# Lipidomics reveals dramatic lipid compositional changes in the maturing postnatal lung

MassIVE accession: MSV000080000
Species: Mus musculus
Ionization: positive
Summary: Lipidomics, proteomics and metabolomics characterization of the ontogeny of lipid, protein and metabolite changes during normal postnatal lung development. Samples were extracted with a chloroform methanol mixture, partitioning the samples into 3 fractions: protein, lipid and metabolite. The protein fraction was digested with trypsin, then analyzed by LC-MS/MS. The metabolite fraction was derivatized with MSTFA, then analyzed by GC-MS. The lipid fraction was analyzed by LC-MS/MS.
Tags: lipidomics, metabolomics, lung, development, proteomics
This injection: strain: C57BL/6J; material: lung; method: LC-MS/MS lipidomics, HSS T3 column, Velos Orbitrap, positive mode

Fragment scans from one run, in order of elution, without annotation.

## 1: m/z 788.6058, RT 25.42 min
Product m/z,Relative intensity
603.5485,10000
771.5576,5391
183.9687,4126
770.5168,1528
647.6091,712
506.3105,469
184.9725,444
729.4673,380
756.6338,341
728.5435,288

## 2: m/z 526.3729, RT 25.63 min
Product m/z,Relative intensity
508.3557,10000
184.0270,1237
509.3468,1004
185.0615,556
465.2551,504
186.0798,428
385.2644,294
506.4732,224

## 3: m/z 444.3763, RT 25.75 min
Product m/z,Relative intensity
429.1055,10000
426.3292,6982
427.3217,4729
399.3794,3816
385.1558,2369
386.2058,2146
381.2961,1909
165.1680,1411
369.2110,1210
416.4364,1129

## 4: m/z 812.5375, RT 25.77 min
Product m/z,Relative intensity
627.4872,10000
183.9344,1078
794.4696,1023
753.5199,529
207.9303,469
725.4607,418
714.6216,350
605.5720,345
795.6683,282
341.2665,208

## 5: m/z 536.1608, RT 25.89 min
Product m/z,Relative intensity
299.0599,10000
281.0493,5024
149.0439,4744
415.0345,3572
344.9744,2499
167.0544,1716
359.0260,1680
223.0623,1040
221.0826,961
239.0934,676

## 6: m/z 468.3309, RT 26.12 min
Product m/z,Relative intensity
296.3201,10000
294.3134,5342
314.3303,4182
295.3167,3601
450.3214,2197
312.3237,1742
468.3317,1688
394.2952,1462
313.3269,1293
393.2920,387

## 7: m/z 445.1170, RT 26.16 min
Product m/z,Relative intensity
360.0254,10000
176.9909,8242
342.0159,4167
359.0257,3813
428.3485,3652
149.0437,3257
167.0538,1213
225.0410,865
325.9820,861
341.0120,784

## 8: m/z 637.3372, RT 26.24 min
Product m/z,Relative intensity
353.1853,10000
581.2822,8315
637.3384,7900
525.2200,2322
165.0301,1469
581.2007,1183
297.1231,1174
241.0609,730
525.1553,718
393.0837,479

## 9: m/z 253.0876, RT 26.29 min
Product m/z,Relative intensity
235.1470,10000
196.0977,6338
138.0611,3313
236.2653,3071
210.9904,2349
178.0912,1648
195.0108,1356
217.1862,731
210.1950,558
193.1255,470

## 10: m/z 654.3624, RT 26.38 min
Product m/z,Relative intensity
637.3454,10000
636.5796,1963
591.5330,791
610.2028,696
184.1124,602
594.2707,504
599.5166,474
618.3757,446
596.6191,437
469.2812,356

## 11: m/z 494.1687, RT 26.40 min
Product m/z,Relative intensity
476.3514,10000
449.3344,3716
477.3773,3184
434.3678,2571
353.2591,2512
475.4090,2194
431.1675,2010
392.6830,1532
435.4356,1040
184.0348,998

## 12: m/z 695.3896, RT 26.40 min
Product m/z,Relative intensity
637.3361,10000
184.0720,5571
581.2709,2832
353.1835,2371
146.9808,2068
571.4719,1002
671.2539,813
554.4588,795
575.5006,767
689.6663,746

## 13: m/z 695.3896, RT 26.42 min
Product m/z,Relative intensity
637.3586,10000
597.5068,1407
571.4890,948
677.2539,866
638.4630,778
554.3837,770
387.3608,732
635.4366,648
678.4535,509
598.6116,424

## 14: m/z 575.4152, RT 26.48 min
Product m/z,Relative intensity
517.2783,10000
387.2627,9473
499.3890,2532
557.4100,675
558.3928,502
515.4821,396
490.2732,324
518.0634,314
319.2527,277
493.1277,201

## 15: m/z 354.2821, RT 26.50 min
Product m/z,Relative intensity
103.0359,10000
175.0084,7793
337.1565,3469
336.3124,1047
338.1328,230

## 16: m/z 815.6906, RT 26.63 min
Product m/z,Relative intensity
183.9805,10000
630.5546,9038
797.6514,4175
756.6306,1001
629.5814,960
755.6895,840
184.9660,559
757.5983,538
674.6238,511
772.3064,507

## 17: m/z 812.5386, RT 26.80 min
Product m/z,Relative intensity
627.5823,10000
794.4810,1401
184.0309,1010
753.6699,569
605.5759,428
725.6338,357
671.5437,340
752.5444,303
754.6622,291
488.4600,288

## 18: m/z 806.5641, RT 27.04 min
Product m/z,Relative intensity
183.9643,10000
747.5112,2930
788.5472,2205
621.6403,1892
774.4037,1758
746.5209,1060
719.5084,898
748.5399,862
184.9166,745
607.5057,651

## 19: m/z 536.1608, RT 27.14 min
Product m/z,Relative intensity
299.0594,10000
149.0437,5493
281.0490,5337
344.9739,3459
167.0542,2140
415.0339,1576
359.0258,1392
221.0826,1025
223.0618,959
225.0413,743

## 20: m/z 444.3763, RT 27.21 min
Product m/z,Relative intensity
311.2261,10000
426.3338,1962
429.1436,1571
427.2929,1208
312.2479,1100
386.3531,691
399.3380,664
381.0809,619
435.2225,546
195.1039,471

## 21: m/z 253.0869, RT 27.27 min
Product m/z,Relative intensity
235.1599,10000
196.0824,6733
138.0907,3928
236.2249,3928
210.8154,3193
178.1253,2308
195.0691,1372
194.1270,1093
193.1137,970
207.2065,665

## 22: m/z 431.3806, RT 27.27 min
Product m/z,Relative intensity
98.9836,10000
361.0236,4082
208.9513,3552
312.2956,2411
343.0131,1785
210.9482,1509
311.2921,1138
149.0437,952
360.0273,773
359.0260,740

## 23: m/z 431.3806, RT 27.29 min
Product m/z,Relative intensity
244.0947,10000
228.1173,5889
320.8624,5532
342.9685,5508
318.8682,2761
173.0810,2277
209.0697,2020
312.2476,1846
227.0923,1649
413.3245,1484

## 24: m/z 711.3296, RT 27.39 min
Product m/z,Relative intensity
693.4247,10000
652.5007,1998
651.3301,1982
626.2808,1709
479.5650,1619
659.7054,1492
533.3117,1456
638.4762,1430
648.2501,1390
653.2461,1390

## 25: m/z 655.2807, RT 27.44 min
Product m/z,Relative intensity
599.2178,10000
543.1547,5264
655.2807,4375
542.1572,1501
598.2183,1411
411.0590,891
331.0905,775
330.0980,626
410.0637,563
329.0945,465

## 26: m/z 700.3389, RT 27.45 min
Product m/z,Relative intensity
599.2170,10000
655.2804,8730
543.1553,3071
598.2178,2462
542.1559,1221
184.0719,748
654.2838,696
411.0563,456
331.0892,291
145.9287,215

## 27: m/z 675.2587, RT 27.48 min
Product m/z,Relative intensity
407.0996,10000
408.0763,1615

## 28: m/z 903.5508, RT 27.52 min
Product m/z,Relative intensity
643.6094,10000
885.5189,3347
625.5443,2800
604.4939,2343
886.5028,2073
816.6096,1821
603.6147,1738
602.4985,1450
867.8549,1401
817.4718,1323

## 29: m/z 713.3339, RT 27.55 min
Product m/z,Relative intensity
653.3058,10000
695.5497,8584
655.3960,4426
654.1608,4084
696.3418,3391
669.2620,2739
431.2132,2059
691.1382,1772
572.3292,1538
329.2665,1350

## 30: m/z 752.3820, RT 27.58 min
Product m/z,Relative intensity
100.1115,10000
184.0719,2072
710.2406,576
484.1239,331
569.4502,304
146.9804,281
541.1353,208

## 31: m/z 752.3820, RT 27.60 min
Product m/z,Relative intensity
653.2477,10000
693.4207,4258
611.4999,3315
734.3666,2988
364.2873,2435
392.3666,1667
389.3754,1495
692.4160,1259
735.2297,1226
721.2614,989

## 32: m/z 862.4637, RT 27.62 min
Product m/z,Relative intensity
775.4950,10000
844.4692,8408
677.7334,5859
210.0968,4880
677.0848,4048
715.4434,2544
803.5437,2388
845.3184,1768
496.3972,1594
207.9455,1530

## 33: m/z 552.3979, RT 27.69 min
Product m/z,Relative intensity
534.3747,10000
183.9897,9189
535.2983,1125
507.4642,820
221.0546,260
184.9711,256
369.1208,241
370.8982,227

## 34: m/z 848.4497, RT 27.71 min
Product m/z,Relative intensity
663.6240,10000
830.4744,5190
184.0525,3059
196.1497,2467
788.5305,2035
831.5708,2032
575.5168,1808
728.5757,1705
653.3636,1599
675.4276,1565

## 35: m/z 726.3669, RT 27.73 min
Product m/z,Relative intensity
653.4128,10000
667.5327,6484
369.2032,4146
708.5059,3450
628.5616,1570
543.4700,1299
184.0157,1281
666.5964,1171
363.1393,1099
364.2313,1066

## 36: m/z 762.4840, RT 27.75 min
Product m/z,Relative intensity
184.0720,10000
277.1778,3059
589.4413,1405
621.4674,657
185.0756,517
249.1832,328
137.0586,297
124.9991,250
186.0762,221

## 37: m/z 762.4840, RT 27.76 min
Product m/z,Relative intensity
621.4636,10000
730.4562,3958
184.0090,3083
589.4945,1509
577.4808,1333
717.3915,667
699.3778,637
622.3781,310
185.0082,285
744.4781,265

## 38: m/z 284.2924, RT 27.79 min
Product m/z,Relative intensity
284.2948,10000
266.1638,6143
267.1414,6060
224.9529,3557
224.1794,2217
242.1167,1688
193.0411,1387
229.1584,1040
249.1053,991
248.2497,814

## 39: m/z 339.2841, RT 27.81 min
Product m/z,Relative intensity
321.1941,10000
322.3804,4511
279.1308,4433
294.3172,4003
303.2874,2401
265.2351,2078
281.1719,1535
123.1448,1381
293.2074,1317
297.2090,1310

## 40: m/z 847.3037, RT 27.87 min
Product m/z,Relative intensity
662.5721,10000
183.9744,8081
829.3617,4573
661.4749,2056
830.3174,1493
728.7505,1345
729.5051,1239
194.9976,1204
797.5985,1118
653.4017,969

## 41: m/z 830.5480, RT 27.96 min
Product m/z,Relative intensity
183.9967,10000
798.5759,4668
812.5394,3867
645.5428,1846
771.5742,1672
690.4880,887
794.5817,765
770.4253,597
522.3709,572
799.3121,561

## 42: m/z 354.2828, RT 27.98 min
Product m/z,Relative intensity
103.0344,10000
175.0630,5884
337.1801,3577
336.3293,984
266.8858,338

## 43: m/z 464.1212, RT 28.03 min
Product m/z,Relative intensity
446.3652,10000
171.1366,3875
179.0669,2496
292.2957,2229
193.1124,2092
404.3616,2014
394.7207,1998
407.7532,1887
93.0541,1796
99.0450,1769

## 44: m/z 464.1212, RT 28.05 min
Product m/z,Relative intensity
447.1238,10000
446.3781,6733
419.3121,4304
445.4540,2532
428.4592,1292
400.7361,1016
420.1578,749
383.2278,649
421.3120,586
403.0089,410

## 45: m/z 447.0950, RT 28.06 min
Product m/z,Relative intensity
431.1119,10000
289.0051,7271
429.0206,6138
141.0721,5894
307.1488,3892
253.2117,1794
430.0906,1284
362.0675,1281
342.9595,1014
148.9704,986

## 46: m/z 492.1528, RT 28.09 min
Product m/z,Relative intensity
447.3599,10000
474.3616,5605
475.3226,3499
387.2503,858
476.3116,719
432.3195,715
313.2366,680
434.2286,543
473.3297,500
416.2155,465

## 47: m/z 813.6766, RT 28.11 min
Product m/z,Relative intensity
628.5432,10000
183.9964,8403
795.6210,3008
728.4832,1022
627.5901,1010
796.5620,1003
754.4965,808
755.4948,656
672.5712,528
770.2871,445

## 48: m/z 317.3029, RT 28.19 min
Product m/z,Relative intensity
93.0203,10000
299.2522,9795
285.2561,4016
75.0446,3906
257.1765,3118
300.0878,1407
243.1812,1379
272.0110,1009
261.2041,940
254.2555,936

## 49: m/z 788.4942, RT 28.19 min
Product m/z,Relative intensity
184.0720,10000
277.1778,5635
615.4578,5356
647.4839,2971
249.1831,482
185.0756,415
320.2199,307
295.1883,295
603.5306,292
137.0587,292

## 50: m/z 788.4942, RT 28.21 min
Product m/z,Relative intensity
647.4739,10000
756.4604,3872
603.5502,1508
615.4599,1493
183.9838,745
770.4841,249
648.1206,241

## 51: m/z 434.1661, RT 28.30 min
Product m/z,Relative intensity
237.0775,10000
98.9835,1454
163.0592,1141
231.1467,477
181.0695,401
210.9478,270
364.0212,213

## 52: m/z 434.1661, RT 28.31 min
Product m/z,Relative intensity
385.0089,10000
237.0681,2778
417.0662,2455
416.2399,922
322.8769,541
324.8958,291
320.6930,280
386.1587,239

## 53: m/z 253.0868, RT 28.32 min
Product m/z,Relative intensity
235.1707,10000
196.1179,6846
236.1649,3091
138.0738,3064
178.0894,2346
210.9018,2209
195.0954,952
179.8377,720
139.0731,650
217.1477,645

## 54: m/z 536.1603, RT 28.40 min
Product m/z,Relative intensity
299.0596,10000
281.0492,4927
149.0438,4626
415.0341,3298
344.9740,2294
167.0542,1802
359.0257,1675
221.0827,922
223.0619,823
341.0156,699

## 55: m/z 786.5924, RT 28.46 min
Product m/z,Relative intensity
183.9691,10000
601.5387,2551
768.4657,1785
728.5341,1067
645.4807,958
769.4808,933
727.5537,925
750.5189,487
754.5427,367
423.3564,340

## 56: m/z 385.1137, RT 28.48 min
Product m/z,Relative intensity
367.3540,10000
163.0156,9810
368.3503,1097
366.6691,978
281.1280,944
313.3747,928
338.1941,635
97.1260,489
327.3252,472
337.3441,472

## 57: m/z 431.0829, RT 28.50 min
Product m/z,Relative intensity
342.9547,10000
320.8741,9434
318.8160,5601
311.2312,4531
413.3307,3027
341.9852,2007
237.0604,1703
341.0344,1201
312.1665,1192
208.9162,773

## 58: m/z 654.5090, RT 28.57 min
Product m/z,Relative intensity
637.5203,10000
311.2664,3801
598.2694,1238
636.7438,1079
599.2216,322
597.3425,274
638.4058,226

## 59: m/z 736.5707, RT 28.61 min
Product m/z,Relative intensity
184.0718,10000
185.0753,2467
186.0760,1080
124.9989,302

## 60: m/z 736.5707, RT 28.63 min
Product m/z,Relative intensity
183.9957,10000
185.0056,3904
718.5786,1774
186.0297,1051
551.5554,630
719.4603,508
677.3832,451
498.3696,404
720.1791,351
694.5576,340
